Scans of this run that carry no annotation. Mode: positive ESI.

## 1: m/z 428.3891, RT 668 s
{428.388, 100}
{165.092, 15}
{159.118, 5}
{137.091, 5}
{205.123, 4}
{107.088, 4}
{177.095, 4}

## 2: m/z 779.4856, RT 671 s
{653.476, 100}
{777.549, 85}
{779.485, 74}
{654.482, 42}
{605.478, 29}
{293.210, 22}
{184.075, 20}
{606.481, 17}
{655.488, 17}
{148.996, 15}
{521.310, 15}
{339.288, 15}
{337.273, 10}
{601.522, 7}
{776.533, 7}
{651.503, 7}
{573.489, 6}
{335.147, 5}
{597.483, 5}
{575.503, 5}
{652.468, 5}
{656.493, 5}
{599.504, 5}
{607.492, 4}
{95.086, 4}
{650.523, 4}
{522.323, 4}
{497.305, 4}

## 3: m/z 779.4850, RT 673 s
{653.476, 100}
{779.482, 61}
{339.290, 47}
{654.478, 37}
{605.480, 30}
{337.275, 30}
{148.998, 17}
{184.075, 16}
{601.519, 16}
{655.485, 16}
{293.212, 12}
{606.483, 11}
{338.276, 9}
{573.490, 9}
{777.546, 9}
{340.293, 8}
{602.524, 7}
{599.503, 6}
{776.527, 5}
{619.529, 5}
{183.039, 5}
{575.509, 5}
{335.147, 5}
{263.238, 4}
{367.248, 4}
{371.251, 4}
{313.272, 4}
{651.509, 4}

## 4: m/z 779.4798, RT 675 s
{653.477, 100}
{779.482, 74}
{654.479, 41}
{148.998, 24}
{184.073, 17}
{605.478, 16}
{573.484, 12}
{655.487, 11}
{651.465, 8}
{293.212, 8}
{606.479, 7}
{599.508, 6}
{339.287, 6}
{335.151, 6}
{574.489, 5}
{776.528, 5}
{575.502, 5}
{201.055, 5}
{317.248, 5}
{146.983, 5}
{183.040, 5}
{373.274, 4}
{656.486, 4}
{777.556, 4}
{601.520, 4}
{469.273, 4}
{337.272, 4}
{597.486, 4}

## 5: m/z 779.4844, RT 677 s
{653.477, 100}
{779.483, 78}
{654.479, 40}
{148.997, 26}
{605.479, 17}
{573.487, 16}
{655.487, 15}
{184.074, 13}
{335.148, 10}
{776.528, 9}
{599.502, 9}
{650.513, 8}
{671.496, 6}
{317.252, 6}
{777.515, 6}
{293.210, 5}
{337.164, 5}
{597.488, 5}
{373.273, 5}
{656.498, 5}
{225.045, 5}
{606.476, 5}
{649.510, 5}
{628.535, 4}
{575.504, 4}
{335.262, 4}
{146.979, 4}
{574.490, 4}

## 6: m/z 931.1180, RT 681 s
{931.117, 100}
{707.457, 4}
{928.646, 4}
{534.330, 4}
{475.286, 4}
{765.500, 4}
{823.541, 3}
{476.293, 3}
{592.371, 3}
{99.080, 3}
{417.248, 3}
{708.453, 3}
{157.121, 2}
{591.381, 2}
{881.574, 2}
{206.143, 2}
{649.406, 2}
{928.144, 2}
{335.155, 2}
{533.334, 2}
{929.144, 2}

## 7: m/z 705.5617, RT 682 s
{705.565, 100}
{576.506, 92}
{577.509, 33}
{184.073, 25}
{575.508, 19}
{551.499, 15}
{449.324, 15}
{314.282, 12}
{183.043, 12}
{313.273, 11}
{573.492, 10}
{703.552, 10}
{355.281, 10}
{239.236, 8}
{579.505, 8}
{552.512, 6}
{574.493, 6}
{95.085, 6}
{155.069, 6}
{365.105, 6}
{240.238, 6}
{123.114, 6}
{263.239, 6}
{247.204, 5}
{327.252, 5}
{578.520, 5}
{109.098, 5}
{337.275, 5}

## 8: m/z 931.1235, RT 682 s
{931.121, 100}
{765.498, 5}
{591.377, 5}
{533.336, 4}
{649.415, 3}
{929.153, 3}
{475.275, 3}
{200.120, 3}
{707.458, 3}
{417.244, 3}
{823.534, 3}
{928.643, 3}
{766.485, 2}

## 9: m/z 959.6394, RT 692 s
{959.639, 100}
{115.076, 3}
{649.416, 3}
{957.674, 3}
{371.239, 3}
{417.246, 2}
{533.342, 2}
{707.473, 2}
{99.082, 2}
{591.358, 2}

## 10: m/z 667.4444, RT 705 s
{667.451, 100}
{665.543, 8}

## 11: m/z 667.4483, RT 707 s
{667.451, 100}
{409.267, 6}

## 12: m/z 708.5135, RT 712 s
{551.332, 100}
{607.391, 99}
{663.455, 92}
{495.266, 74}
{608.395, 41}
{664.460, 39}
{552.333, 30}
{496.269, 29}
{439.204, 17}
{609.395, 11}
{553.344, 7}
{665.471, 7}
{551.233, 4}
{440.208, 4}
{496.196, 3}

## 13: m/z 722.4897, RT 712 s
{148.998, 100}
{595.473, 70}
{607.395, 63}
{551.331, 61}
{685.434, 56}
{495.266, 46}
{663.454, 45}
{601.517, 37}
{599.504, 35}
{573.487, 30}
{596.474, 30}
{608.395, 29}
{722.483, 23}
{664.453, 20}
{552.331, 18}
{496.274, 16}
{575.502, 16}
{597.478, 12}
{439.199, 11}
{686.435, 10}
{465.235, 9}
{574.499, 9}
{600.508, 9}
{121.103, 8}
{443.255, 8}
{167.008, 7}
{109.100, 6}
{183.042, 5}

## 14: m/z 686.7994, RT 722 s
{686.797, 100}
{615.498, 7}
{49.923, 4}

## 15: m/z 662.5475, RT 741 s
{662.540, 100}
{495.440, 14}
{411.347, 14}
{383.318, 10}

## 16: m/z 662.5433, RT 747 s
{662.541, 100}
{523.469, 31}
{545.460, 25}
{383.317, 24}
{411.344, 22}
{405.294, 13}
{524.473, 11}
{99.081, 11}

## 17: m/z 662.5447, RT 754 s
{662.540, 100}
{383.316, 31}
{405.305, 28}
{551.501, 17}
{552.500, 11}
{574.495, 11}

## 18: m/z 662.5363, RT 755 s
{662.542, 100}
{383.315, 45}
{405.297, 42}
{551.497, 37}
{384.324, 25}
{433.327, 16}
{377.269, 15}
{355.283, 14}
{552.516, 13}

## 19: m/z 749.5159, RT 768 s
{148.997, 100}
{749.507, 73}
{623.497, 48}
{747.496, 36}
{621.490, 28}
{601.516, 24}
{624.504, 17}
{622.489, 14}
{599.500, 12}
{600.502, 9}
{602.530, 8}
{603.528, 8}
{625.510, 7}
{465.238, 7}
{409.329, 6}
{466.242, 6}
{167.008, 6}
{575.500, 5}
{627.456, 5}
{469.259, 4}

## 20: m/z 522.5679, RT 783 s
{522.565, 100}
{520.585, 14}
{270.281, 8}
{270.313, 6}
{284.291, 4}

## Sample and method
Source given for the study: food metagenome
Acquired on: maXis
Sample: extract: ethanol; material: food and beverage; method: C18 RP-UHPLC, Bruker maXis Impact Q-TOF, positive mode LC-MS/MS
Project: Global Foodomics dataset 3500
MassIVE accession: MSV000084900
